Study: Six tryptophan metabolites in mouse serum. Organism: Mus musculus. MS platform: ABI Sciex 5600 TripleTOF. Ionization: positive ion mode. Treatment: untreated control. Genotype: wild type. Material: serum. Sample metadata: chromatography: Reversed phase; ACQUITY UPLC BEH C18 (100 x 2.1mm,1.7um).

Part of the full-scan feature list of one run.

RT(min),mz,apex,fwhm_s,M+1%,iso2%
12.44,480.2763,3.0e3,12,-,-
12.44,325.1967,2.7e3,12,-,-
12.44,239.1617,1.5e3,14,-,-
12.44,267.1934,1.4e3,12,-,-
12.44,814.4213,9.3e2,14,-,-
12.44,193.1572,7.9e2,10,-,-
12.47,552.3242,3.4e3,19,28,-
12.47,770.4204,2.1e3,21,-,-
12.47,671.3652,1.9e3,17,-,-
12.47,772.4275,1.7e3,24,-,-
12.47,721.4040,1.4e3,19,-,-
12.47,739.4125,1.3e3,24,-,-
12.47,321.2381,1.2e3,52,-,-
12.47,578.3364,9.3e2,17,-,-
12.51,794.4318,2.5e3,19,73,86
12.51,504.3137,1.7e3,19,-,-
12.51,638.3606,1.6e3,19,-,-
12.51,699.3921,1.4e3,21,-,-
12.51,717.4061,1.1e3,29,-,-
12.51,487.2945,9.1e2,36,-,-
12.51,661.4174,8.9e2,21,-,-
12.51,574.3045,7.3e2,29,-,-
12.55,626.3609,2.8e3,14,-,-
12.55,714.4162,2.3e3,12,-,-
12.55,536.3269,2.1e3,36,-,-
12.55,836.4471,2.0e3,31,-,-
12.55,890.4688,2.0e3,17,-,-
12.55,878.4917,1.9e3,19,-,-
12.55,309.2025,1.2e3,52,-,-
12.55,337.2325,1.1e3,36,-,-
12.55,840.4772,1.0e3,26,-,-
12.55,307.1870,8.6e2,50,-,-
12.55,313.2358,6.5e2,26,-,-
12.59,874.4641,2.8e3,38,59,-
12.59,781.4281,2.2e3,40,-,-
12.59,904.5234,2.1e3,24,-,-
12.59,864.4891,1.8e3,31,-,-
12.59,806.4350,1.4e3,17,-,-
12.59,753.4226,1.2e3,24,-,-
12.59,346.2549,8.6e2,38,-,-
12.59,265.1767,7.8e2,40,-,-
12.63,707.3907,2.4e3,21,-,-
12.63,888.4907,2.3e3,14,-,-
12.63,784.4204,2.2e3,29,-,-
12.63,476.2748,2.1e3,14,-,-
12.63,832.4489,2.0e3,19,-,-
12.63,737.4360,2.0e3,19,-,-
12.63,807.4504,1.6e3,26,-,-
12.63,311.2189,1.3e3,69,-,-
12.63,323.1811,1.2e3,55,-,-
12.63,892.4701,1.2e3,29,-,-
12.63,441.7551,8.2e2,14,-,-
12.63,297.2389,7.5e2,36,-,-
12.63,124.0861,6.6e2,62,-,-
12.67,818.4372,3.4e3,26,42,-
12.67,834.4450,2.9e3,19,-,-
12.67,832.4611,2.9e3,21,-,-
12.67,783.4335,1.5e3,31,-,-
12.67,588.3193,1.3e3,14,-,-
12.67,896.5399,1.2e3,14,-,-
12.71,668.3868,4.0e3,17,-,-
12.71,714.3864,3.7e3,21,-,-
12.71,696.4027,3.1e3,26,-,-
12.71,767.4242,2.9e3,19,-,-
12.71,838.4541,2.3e3,21,-,-
12.71,786.5145,2.0e3,36,-,-
12.71,122.0956,1.4e3,78,-,-
12.71,791.4426,1.3e3,17,-,-
12.75,367.2064,3.1e3,19,-,-
12.75,876.4815,2.8e3,21,-,-
12.75,663.4358,2.5e3,14,-,-
12.75,702.3861,2.2e3,33,58,-
12.75,805.4567,2.0e3,21,-,-
12.75,874.4939,1.3e3,24,-,-
12.79,846.4788,4.1e3,26,48,-
12.79,856.4667,2.5e3,24,-,-
12.79,711.4160,2.0e3,17,-,-
12.79,801.4249,1.5e3,14,-,-
12.83,754.4200,4.1e3,38,-,-
12.83,706.3868,3.5e3,31,-,-
12.83,241.1776,3.2e3,14,-,-
12.83,765.4297,2.9e3,57,-,-
12.83,592.3544,2.7e3,43,-,-
12.83,936.5327,2.3e3,31,-,-
12.83,879.5234,2.0e3,17,-,-
12.83,385.2670,1.7e3,24,-,-
12.83,769.4098,1.4e3,21,-,-
12.83,814.4353,1.3e3,19,-,-
12.83,578.3389,1.2e3,12,-,-
12.87,858.4876,4.1e3,29,-,-
12.87,816.4532,2.8e3,19,-,-
12.87,864.5398,2.8e3,19,-,-
12.87,796.4397,2.4e3,14,-,-
12.87,771.4456,2.0e3,17,-,-
12.87,687.3958,1.8e3,21,-,-
12.87,852.4555,1.6e3,19,-,-
12.87,852.5129,1.5e3,19,-,-
12.87,293.2085,1.4e3,69,-,-
12.87,851.4729,1.0e3,21,-,-
12.91,830.5413,4.1e3,21,-,-
12.91,808.4512,2.9e3,76,47,-
12.91,914.4931,2.8e3,36,-,-
12.91,714.4202,2.8e3,43,-,-
12.91,655.3897,1.8e3,24,-,-
12.91,864.4697,1.7e3,17,-,-
12.91,845.5263,1.4e3,24,-,-
12.95,849.5154,2.0e3,29,-,-
12.95,755.4251,1.8e3,45,-,-
12.99,808.4575,3.5e3,14,38,-
12.99,656.3785,3.5e3,24,-,-
12.99,688.3707,2.8e3,19,-,-
12.99,787.4520,2.4e3,29,-,-
12.99,640.3752,2.4e3,71,-,-
12.99,793.4560,2.3e3,12,-,-
12.99,689.4130,2.0e3,48,-,-
12.99,442.7598,1.3e3,19,-,-
12.99,549.2719,1.2e3,14,-,-
13.03,762.4810,3.7e3,14,-,-
13.03,796.4508,3.3e3,26,46,-
13.03,822.4596,3.0e3,62,-,-
13.03,832.4878,2.8e3,24,-,-
13.03,735.4220,2.6e3,62,-,-
13.03,750.4106,2.3e3,24,-,-
13.03,922.4945,2.1e3,48,-,-
13.03,828.4589,1.8e3,24,66,-
13.03,814.4745,1.6e3,19,-,-
13.03,454.2890,1.5e3,17,-,-
13.03,956.5016,1.5e3,45,-,-
13.03,992.5183,1.3e3,19,-,-
13.03,915.4907,1.1e3,21,-,-
13.07,788.4611,4.3e3,43,-,-
13.07,810.5163,2.8e3,10,44,-
13.07,938.5013,2.6e3,36,-,-
13.07,873.5272,2.3e3,10,-,-
13.07,837.4458,1.2e3,21,-,-
13.11,882.4957,3.9e3,19,66,-
13.11,751.4470,3.8e3,33,-,-
13.11,782.4358,3.5e3,81,-,-
13.11,824.4835,2.6e3,24,-,-
13.11,940.5062,2.2e3,59,-,-
13.11,700.4425,1.9e3,10,-,-
13.11,713.4203,1.8e3,31,-,-
13.11,597.3829,1.8e3,14,-,-
13.11,968.5261,1.8e3,29,71,-
13.11,909.5142,1.7e3,26,-,-
13.11,840.4726,1.7e3,21,-,-
13.11,414.7653,1.7e3,31,-,-
13.11,124.9637,9.8e2,86,-,-
13.15,901.5130,4.2e3,24,-,-
13.15,932.5011,3.2e3,76,74,-
13.15,948.4982,2.9e3,78,-,-
13.15,295.2243,2.7e3,50,-,-
13.15,297.2401,2.3e3,59,-,-
13.15,279.2291,2.2e3,50,-,-
13.15,795.4465,2.1e3,26,-,-
13.15,337.2330,2.0e3,36,-,-
13.15,945.5382,1.9e3,40,-,-
13.15,675.4333,1.8e3,17,-,-
13.15,974.5048,1.3e3,21,-,-
13.19,866.5020,4.0e3,21,-,-
13.19,800.4815,3.3e3,10,-,-
13.19,620.3475,3.1e3,10,-,-
13.19,799.4841,2.9e3,26,-,-
13.19,791.4528,2.0e3,45,-,-
13.19,978.5432,1.8e3,21,-,-
13.19,958.5164,1.8e3,40,-,-
13.23,858.5038,3.7e3,24,-,-
13.23,479.3273,3.5e3,71,-,-
13.23,818.5044,3.1e3,57,-,-
13.23,807.4572,2.4e3,29,-,-
13.23,827.5106,2.3e3,19,-,-
13.27,889.5423,3.8e3,24,-,-
13.27,917.5103,3.8e3,59,-,-
13.27,756.4311,3.5e3,55,40,-
13.27,749.4347,3.4e3,57,-,-
13.27,924.5107,2.6e3,40,-,-
13.27,618.3688,2.3e3,31,-,-
13.27,777.4638,2.1e3,26,-,-
13.27,877.5148,2.0e3,48,-,-
13.27,967.5137,1.8e3,21,-,-
13.27,281.2449,1.7e3,74,-,-
13.31,882.5050,3.5e3,14,-,-
13.31,901.5199,3.5e3,43,-,-
13.31,908.5100,3.3e3,43,-,-
13.31,778.4398,2.4e3,36,-,-
13.31,689.4509,1.8e3,14,-,-
13.35,656.3847,4.3e3,21,-,-
13.35,786.5183,2.6e3,21,-,-
13.35,369.3482,2.5e3,78,-,-
13.35,906.5020,2.4e3,29,-,-
13.35,434.7659,2.1e3,52,-,-
13.35,823.5390,1.8e3,38,-,-
13.35,504.3368,1.7e3,40,-,-
13.39,742.4351,4.2e3,19,-,-
13.39,654.3846,3.4e3,17,-,-
13.39,938.5443,2.7e3,21,-,-
13.39,789.4840,2.5e3,17,-,-
13.39,714.4346,2.5e3,26,-,-
13.39,942.5180,2.2e3,78,-,-
13.39,839.5299,1.7e3,24,-,-
13.39,435.7699,1.3e3,17,-,-
13.39,391.2785,1.2e3,31,-,-
13.43,688.4405,4.1e3,29,-,-
13.43,922.5489,3.8e3,64,-,-
13.43,787.4822,3.5e3,38,-,-
13.43,946.5509,2.9e3,55,-,-
13.43,686.4276,2.8e3,38,-,-
13.43,850.5071,2.6e3,38,-,-
13.43,937.5300,2.3e3,29,-,-
13.43,790.4394,2.2e3,29,-,-
13.43,931.5623,2.1e3,43,-,-
13.43,778.5223,1.7e3,17,-,-
13.43,386.7710,1.5e3,17,-,-
13.43,961.5324,1.5e3,29,-,-
13.46,856.5215,2.9e3,38,-,-
13.46,971.5409,2.2e3,36,-,-
13.46,744.5812,2.1e3,40,-,-
13.46,992.5160,1.4e3,24,-,-
13.50,682.4124,3.0e3,31,-,-
13.50,670.3983,2.9e3,31,-,-
13.50,855.5130,2.6e3,36,-,-
13.50,394.7721,2.0e3,14,-,-
13.54,960.5318,3.5e3,33,-,-
13.54,822.4724,3.1e3,40,-,-
13.54,976.5249,2.2e3,26,-,-
13.54,947.5526,2.1e3,21,-,-
13.54,803.5123,2.0e3,48,-,-
13.54,858.5321,1.9e3,21,-,-
13.54,621.2997,1.6e3,12,-,-
13.58,914.5572,4.2e3,31,-,-
13.58,892.5133,4.1e3,14,-,-
13.58,980.5568,3.9e3,29,-,-
13.58,763.5817,3.9e3,33,-,-
13.58,944.5370,3.7e3,50,-,-
13.58,908.5206,3.5e3,29,78,-
13.58,930.5570,3.5e3,50,-,-
13.58,742.4556,3.4e3,26,46,-
13.58,800.4936,3.3e3,26,-,-
13.58,740.5128,2.8e3,29,-,-
13.58,834.4791,2.8e3,14,-,-
13.58,703.4215,2.6e3,21,-,-
13.58,407.7480,2.5e3,36,-,-
13.58,793.5837,2.4e3,12,-,-
13.58,967.5076,2.3e3,19,-,-
13.58,367.3323,2.3e3,12,-,-
13.58,729.5787,2.1e3,31,-,-
13.58,399.7631,1.8e3,19,-,-
13.58,371.2610,1.7e3,14,-,-
13.58,994.5276,1.6e3,17,-,-
13.58,693.4523,1.6e3,19,-,-
13.62,928.5405,4.0e3,52,-,-
13.62,950.5134,3.2e3,57,-,-
13.62,825.5009,3.1e3,10,-,-
13.62,819.5851,2.5e3,40,-,-
13.62,403.3523,2.0e3,12,-,-
13.62,510.3481,1.2e3,19,-,-
13.66,822.5373,3.4e3,59,-,-
13.66,881.5498,3.3e3,36,-,-
13.66,790.4790,2.3e3,14,-,-
13.70,654.4199,4.2e3,24,-,-
13.70,894.5205,4.2e3,33,74,-
13.70,838.5400,2.5e3,17,-,-
13.74,688.4497,3.8e3,17,-,-
13.74,719.4249,3.7e3,40,-,-
13.74,882.5557,3.7e3,24,-,-
13.74,666.4590,2.9e3,10,-,-
13.74,769.5832,2.8e3,55,-,-
13.74,836.5207,2.7e3,45,-,-
13.74,821.5752,2.7e3,31,-,-
13.74,337.2718,2.5e3,12,-,-
13.74,400.7625,1.8e3,31,-,-
13.78,706.5734,4.0e3,45,-,-
13.78,793.5517,4.0e3,31,-,-
13.78,596.3508,3.6e3,26,-,-
13.78,826.5147,3.1e3,38,-,-
13.78,891.5548,2.9e3,12,-,-
13.78,708.4034,2.7e3,19,-,-
13.78,916.5780,2.3e3,43,-,-
13.78,874.5202,2.2e3,24,-,-
13.78,352.2876,2.0e3,17,-,-
13.78,981.5655,1.8e3,12,-,-
13.82,720.4662,3.4e3,29,-,-
13.82,756.1537,3.3e3,19,-,-
13.82,538.4164,3.1e3,10,-,-
13.82,806.4573,2.7e3,17,-,-
13.82,845.5286,2.5e3,19,-,-
13.82,690.3860,1.6e3,36,-,-
13.86,966.5063,4.2e3,76,-,-
13.86,924.5590,2.8e3,43,-,-
13.86,849.5695,2.1e3,21,-,-
13.90,926.5241,3.6e3,83,-,-
13.90,821.5860,3.5e3,24,-,-
13.90,899.5690,3.3e3,55,-,-
13.90,863.5484,2.6e3,14,-,-
14.02,289.6306,4.2e3,17,-,-
14.02,667.4070,3.9e3,17,-,-
14.02,921.5469,3.5e3,55,-,-
14.02,929.5492,3.3e3,48,-,-
14.06,891.5636,4.1e3,21,-,-
14.06,504.3406,2.8e3,19,-,-
14.10,892.5847,3.6e3,21,-,-
14.10,730.4484,3.5e3,26,-,-
14.10,842.5243,3.2e3,17,-,-
14.10,812.5363,3.1e3,33,-,-
14.10,894.5145,3.1e3,14,-,-
14.10,944.5402,2.7e3,33,-,-
14.10,281.2459,2.5e3,14,-,-
14.10,609.3885,2.3e3,19,-,-
14.10,352.2878,2.0e3,14,-,-
14.14,793.5707,3.8e3,36,-,-
14.14,726.5516,3.6e3,50,-,-
14.14,811.5886,3.3e3,52,-,-
14.14,802.5302,3.2e3,17,-,-
14.14,795.5971,3.0e3,17,-,-
14.14,720.4339,2.6e3,26,-,-
14.14,399.2604,1.9e3,29,-,-
14.18,691.4560,2.4e3,17,-,-
14.18,184.0718,1.5e3,17,-,-
14.22,825.5479,4.1e3,19,-,-
14.22,680.4042,3.6e3,24,-,-
14.22,773.5759,3.0e3,12,-,-
14.22,502.4919,3.0e3,38,-,-
14.22,696.4369,3.0e3,21,-,-
14.22,842.5589,3.0e3,14,-,-
14.22,722.4155,2.5e3,14,-,-
14.22,719.5627,2.5e3,17,-,-
14.22,816.5184,2.2e3,21,-,-
14.22,733.4765,2.2e3,21,-,-
14.22,686.4318,1.9e3,21,-,-
14.22,716.3997,1.7e3,14,-,-
14.26,654.4180,4.1e3,24,-,-
14.26,757.1543,2.7e3,19,-,-
14.26,526.3694,2.1e3,24,-,-
14.30,407.7460,4.2e3,26,-,-
14.30,621.3972,3.5e3,21,-,-
14.30,924.5088,2.7e3,17,-,-
14.34,746.5633,3.7e3,26,-,-
14.34,610.3653,3.6e3,24,-,-
14.34,662.3916,3.4e3,19,-,-
14.34,632.3793,3.3e3,14,-,-
14.34,838.5453,3.2e3,31,-,-
14.34,408.7447,2.9e3,19,-,-
14.34,758.1550,2.4e3,48,-,-
14.38,440.3543,3.1e3,7,-,-
14.38,706.4513,2.7e3,21,-,-
14.45,863.5314,4.0e3,26,-,-
14.45,811.6038,4.0e3,21,-,-
14.45,421.2291,3.8e3,10,-,-
14.45,859.5745,1.5e3,26,-,-
14.49,750.4259,4.2e3,14,-,-
14.49,717.4379,4.1e3,24,-,-
14.49,584.3508,3.2e3,21,-,-
14.53,928.5430,3.7e3,10,-,-
14.53,257.2443,3.6e3,14,-,-
14.53,813.4883,3.0e3,21,-,-
14.53,744.5830,2.6e3,33,-,-
14.53,680.4645,2.4e3,14,-,-
14.57,894.5376,4.3e3,19,-,-
14.57,397.2146,4.3e3,10,-,-
14.57,920.5347,3.7e3,21,-,-
14.57,855.5385,3.4e3,14,-,-
14.57,844.5386,3.3e3,14,-,-
14.57,672.4245,2.0e3,33,-,-
14.61,837.5998,3.1e3,26,-,-
14.65,892.5259,2.5e3,19,-,-
14.69,652.4209,3.3e3,24,-,-
14.73,931.5751,3.9e3,12,-,-
14.73,680.4161,3.6e3,19,-,-
14.73,876.5308,3.5e3,24,-,-
14.73,757.1363,2.2e3,14,-,-
14.77,811.5861,2.9e3,33,-,-
14.77,774.5030,2.6e3,17,-,-
14.77,682.4238,1.8e3,12,-,-
14.81,822.5230,3.9e3,21,-,-
14.81,769.4658,3.4e3,45,-,-
14.81,889.5652,3.4e3,7,-,-
14.81,646.4018,3.2e3,31,-,-
14.81,717.4490,3.0e3,21,-,-
14.81,795.6011,2.9e3,24,-,-
14.81,339.1613,2.6e3,26,-,-
14.81,649.4192,1.9e3,17,-,-
14.85,705.4447,4.3e3,14,-,-
14.85,777.5335,4.2e3,10,-,-
14.85,898.5668,3.9e3,74,-,-
14.85,546.3439,3.8e3,10,-,-
14.85,408.2504,3.6e3,14,-,-
14.85,624.3857,3.6e3,50,-,-
14.85,799.5239,3.3e3,26,-,-
14.85,665.4133,2.6e3,14,-,-
14.85,626.4021,2.3e3,26,-,-
14.85,840.5671,2.2e3,12,-,-
14.85,760.4631,1.7e3,19,-,-
14.85,420.7893,1.7e3,17,-,-
14.89,916.5714,3.9e3,81,57,-
14.89,704.4048,3.8e3,10,-,-
14.89,390.7704,3.5e3,33,-,-
14.89,730.4923,3.5e3,26,-,-
14.89,802.5850,2.7e3,12,-,-
14.93,772.5028,4.0e3,12,-,-
14.93,780.4615,3.6e3,17,-,-
